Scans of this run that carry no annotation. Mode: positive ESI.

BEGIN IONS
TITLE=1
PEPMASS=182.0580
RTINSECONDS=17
182.060 100
159.973 15
141.955 12
129.105 11
173.034 8
120.957 7
81.032 7
90.947 6
158.969 5
END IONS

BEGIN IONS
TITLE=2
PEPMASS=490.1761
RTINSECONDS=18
148.061 100
130.051 47
149.062 18
207.050 12
249.019 12
258.983 11
288.068 11
363.104 11
330.080 10
130.073 10
245.052 10
162.996 9
296.069 9
145.098 9
307.020 9
367.068 9
219.024 8
97.031 8
399.104 8
118.068 8
130.085 8
363.021 8
END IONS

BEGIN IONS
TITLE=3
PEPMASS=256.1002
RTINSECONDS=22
203.056 100
175.059 30
124.038 25
129.016 21
229.061 18
235.043 15
157.013 13
244.050 13
221.065 12
157.062 11
84.999 10
187.023 10
203.088 10
244.089 10
85.024 10
113.022 10
159.996 10
161.040 9
101.024 8
131.031 7
145.024 7
155.076 6
END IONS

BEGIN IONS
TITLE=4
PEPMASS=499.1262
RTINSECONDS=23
261.060 100
243.048 24
243.125 13
261.024 9
203.990 8
265.065 8
479.470 8
231.979 7
383.016 7
215.045 7
258.042 7
262.078 7
75.042 6
218.868 6
262.052 6
311.077 6
399.972 6
319.041 6
321.233 6
259.064 5
308.016 5
245.867 5
END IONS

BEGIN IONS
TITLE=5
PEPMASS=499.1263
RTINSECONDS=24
261.059 100
262.059 14
234.074 11
259.016 11
190.941 10
348.047 10
410.135 9
243.075 8
396.483 8
167.982 8
363.065 8
293.023 7
451.056 7
355.014 6
135.998 5
217.014 5
244.047 5
306.081 5
366.034 5
162.981 5
419.932 4
464.797 4
END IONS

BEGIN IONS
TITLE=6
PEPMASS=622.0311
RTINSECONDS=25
622.025 100
413.982 15
246.921 13
270.101 13
290.926 13
300.998 12
366.878 12
619.763 12
227.921 12
186.957 11
210.966 10
351.957 10
226.910 10
170.961 9
267.920 9
288.977 9
302.942 9
411.972 9
336.796 9
340.981 8
198.986 8
478.004 8
END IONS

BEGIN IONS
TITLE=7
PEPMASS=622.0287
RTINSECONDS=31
622.030 100
539.981 17
488.880 14
351.956 13
248.986 12
237.942 12
245.930 11
246.924 11
216.970 11
400.034 10
257.931 10
413.961 10
208.969 9
502.828 9
167.948 9
287.956 9
312.926 9
549.046 9
329.955 8
541.002 8
183.951 7
265.951 7
END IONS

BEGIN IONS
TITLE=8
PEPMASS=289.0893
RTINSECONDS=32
289.091 100
148.974 15
116.081 15
203.050 15
153.036 14
270.937 14
186.071 14
146.981 13
231.037 12
175.024 12
137.056 11
131.033 11
225.002 11
85.028 10
136.073 10
229.041 9
256.988 9
192.987 9
135.117 9
227.968 9
136.052 8
150.968 8
END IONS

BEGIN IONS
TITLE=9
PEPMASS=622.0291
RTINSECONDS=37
622.028 100
351.959 16
336.953 16
289.943 13
413.981 11
192.979 10
353.980 10
520.513 9
595.959 9
227.915 9
228.961 8
428.918 8
332.997 7
488.913 7
521.706 7
270.923 7
476.793 7
515.826 7
125.997 7
204.976 7
397.947 7
269.921 6
END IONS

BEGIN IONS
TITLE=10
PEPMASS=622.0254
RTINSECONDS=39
622.028 100
540.007 15
559.009 15
183.965 14
290.902 10
351.969 10
125.991 10
371.396 10
422.899 10
434.529 10
269.929 9
394.975 9
127.035 8
140.001 8
345.953 8
554.964 8
287.938 8
359.075 8
541.008 7
543.614 5
END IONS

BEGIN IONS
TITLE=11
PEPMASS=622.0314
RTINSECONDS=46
622.031 100
540.010 14
246.934 11
482.284 11
333.410 9
455.982 9
487.064 9
227.985 7
453.938 7
183.955 7
464.797 7
547.510 7
541.833 6
570.705 6
277.046 6
475.990 6
208.928 6
269.937 6
395.941 6
123.007 5
558.023 5
265.985 5
END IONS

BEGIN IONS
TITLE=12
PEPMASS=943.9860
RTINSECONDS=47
943.996 100
528.133 12
245.098 12
698.351 10
677.991 9
622.745 8
195.019 8
521.941 8
833.497 7
500.298 6
770.329 6
796.215 6
550.770 6
878.049 6
839.511 5
921.992 5
219.880 4
END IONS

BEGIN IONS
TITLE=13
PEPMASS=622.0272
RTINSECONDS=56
622.034 100
230.000 14
522.321 12
592.478 11
336.961 10
351.935 10
403.729 10
274.936 10
479.823 9
527.817 9
168.962 8
344.924 8
582.815 8
179.882 8
249.852 8
329.951 8
384.913 8
477.999 8
583.253 8
455.974 7
478.992 7
588.327 7
END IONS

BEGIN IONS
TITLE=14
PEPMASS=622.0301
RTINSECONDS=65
622.026 100
391.978 12
398.487 11
371.761 11
493.981 10
531.487 9
309.940 8
182.965 8
316.942 7
191.950 7
290.930 6
341.930 6
222.964 6
246.917 6
567.829 6
413.764 6
241.947 5
227.926 5
274.940 5
557.024 5
371.107 5
337.091 4
END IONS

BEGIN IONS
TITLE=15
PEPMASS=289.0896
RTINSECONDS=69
289.090 100
271.083 18
191.971 17
201.919 16
243.049 14
236.918 14
269.109 14
247.005 13
163.030 12
210.954 12
233.927 12
244.048 11
100.075 10
278.979 10
113.966 10
191.046 10
209.092 10
216.054 10
228.057 10
86.096 9
285.009 9
147.038 8
END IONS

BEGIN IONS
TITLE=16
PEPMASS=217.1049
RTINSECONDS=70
217.104 100
202.052 9
175.968 8
185.048 8
136.905 7
156.979 7
132.954 6
135.043 6
140.028 6
184.987 6
193.117 6
188.916 6
194.941 6
76.038 5
191.009 5
105.039 4
150.955 4
173.002 4
214.930 4
END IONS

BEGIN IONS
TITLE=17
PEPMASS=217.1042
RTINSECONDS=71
217.106 100
176.015 6
206.984 5
86.096 5
186.123 5
192.999 5
135.986 4
125.957 4
89.059 4
188.981 4
174.981 4
105.031 3
113.018 3
131.969 3
168.013 3
173.982 3
90.049 3
147.043 3
162.001 3
193.995 3
215.128 3
174.954 2
END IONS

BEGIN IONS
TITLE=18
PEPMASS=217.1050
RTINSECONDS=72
217.105 100
143.999 10
98.032 9
193.133 9
147.972 8
173.977 8
131.930 8
168.012 7
196.034 7
151.074 6
196.921 6
155.967 6
159.944 5
215.064 5
172.035 5
89.057 4
END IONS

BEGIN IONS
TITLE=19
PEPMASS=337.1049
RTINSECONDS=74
337.104 100
147.047 12
291.041 12
127.087 12
308.038 11
192.930 11
217.118 10
286.043 10
288.071 10
219.887 9
177.966 9
289.925 9
292.059 9
264.941 8
309.939 8
232.856 8
293.065 7
332.847 6
END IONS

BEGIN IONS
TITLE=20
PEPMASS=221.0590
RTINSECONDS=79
221.056 100
186.090 34
185.083 18
173.984 5
98.063 5
164.006 4
180.035 4
192.053 4
214.934 4
145.066 4
183.008 4
146.994 3
84.083 3
165.059 3
194.989 3
END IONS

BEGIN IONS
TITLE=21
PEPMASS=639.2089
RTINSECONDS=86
331.101 100
147.044 18
455.553 13
185.066 13
554.340 13
168.078 12
303.047 10
293.103 9
462.990 9
547.171 9
275.107 8
332.104 8
519.459 8
324.093 7
331.043 7
509.127 7
127.042 7
491.079 7
503.115 7
202.883 6
287.110 6
584.014 6
END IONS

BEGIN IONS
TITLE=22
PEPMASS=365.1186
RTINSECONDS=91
365.120 100
163.075 16
177.053 12
215.096 11
147.022 11
338.408 10
361.201 10
172.981 9
357.033 9
320.031 8
320.147 8
357.329 8
296.047 8
219.016 7
179.031 7
137.070 7
257.057 7
311.058 7
279.067 6
269.954 6
334.108 6
363.154 6
END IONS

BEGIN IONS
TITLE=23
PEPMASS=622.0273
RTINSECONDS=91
622.026 100
558.023 20
145.030 12
541.869 12
477.971 11
476.995 11
520.043 11
408.931 10
539.987 10
232.917 9
353.960 9
391.203 9
406.374 9
285.951 8
288.919 8
362.036 8
384.958 8
445.192 8
581.988 8
351.927 8
284.087 8
225.923 7
END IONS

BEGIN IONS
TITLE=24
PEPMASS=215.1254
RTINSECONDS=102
215.125 100
208.993 11
172.958 8
149.949 7
157.023 6
END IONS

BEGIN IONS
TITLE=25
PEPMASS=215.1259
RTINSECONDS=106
215.124 100
184.064 6
203.017 5
123.127 4
147.980 4
178.075 4
128.987 4
162.002 4
197.030 4
97.992 4
131.983 4
133.098 4
164.075 4
177.018 4
182.074 4
131.928 3
207.059 3
190.004 3
174.987 3
185.055 3
141.959 3
168.977 3
END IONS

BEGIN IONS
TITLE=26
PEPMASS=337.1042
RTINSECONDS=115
337.104 100
231.090 15
163.036 14
231.891 14
169.024 12
147.032 12
164.056 11
236.032 11
254.995 11
255.998 11
264.906 11
277.028 11
129.105 11
293.969 10
312.925 10
333.212 10
135.093 10
201.132 9
202.999 9
288.051 9
335.016 8
222.962 7
END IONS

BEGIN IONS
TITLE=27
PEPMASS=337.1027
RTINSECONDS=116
337.107 100
281.043 12
311.042 12
216.075 12
195.100 11
287.972 11
90.062 10
291.128 10
233.094 10
136.071 9
147.044 9
257.039 8
202.087 7
308.033 7
149.094 7
161.062 7
258.963 7
269.144 6
289.981 6
333.769 6
335.157 6
198.255 5
END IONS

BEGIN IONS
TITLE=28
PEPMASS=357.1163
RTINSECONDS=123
357.115 100
119.049 14
204.999 14
199.845 12
219.030 10
229.060 9
133.087 9
91.061 8
334.994 8
217.051 7
339.102 5
END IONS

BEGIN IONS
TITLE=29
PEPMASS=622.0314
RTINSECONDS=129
622.029 100
579.637 11
539.632 10
511.509 9
148.046 8
351.969 8
583.071 8
455.967 7
164.997 7
363.154 7
435.076 7
477.991 7
465.062 7
275.117 6
365.250 6
458.811 6
145.026 6
247.925 6
305.072 6
315.136 6
490.789 6
541.003 6
END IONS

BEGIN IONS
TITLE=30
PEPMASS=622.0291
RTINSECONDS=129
622.025 100
290.925 14
252.930 13
416.974 13
558.026 13
158.110 12
147.047 11
355.940 11
204.969 10
361.105 10
619.174 10
563.200 8
238.915 8
326.122 8
331.956 8
223.943 7
540.010 7
476.506 6
477.989 6
335.372 6
600.286 5
END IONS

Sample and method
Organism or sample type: Citrus medica
MS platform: maXis 4G
Study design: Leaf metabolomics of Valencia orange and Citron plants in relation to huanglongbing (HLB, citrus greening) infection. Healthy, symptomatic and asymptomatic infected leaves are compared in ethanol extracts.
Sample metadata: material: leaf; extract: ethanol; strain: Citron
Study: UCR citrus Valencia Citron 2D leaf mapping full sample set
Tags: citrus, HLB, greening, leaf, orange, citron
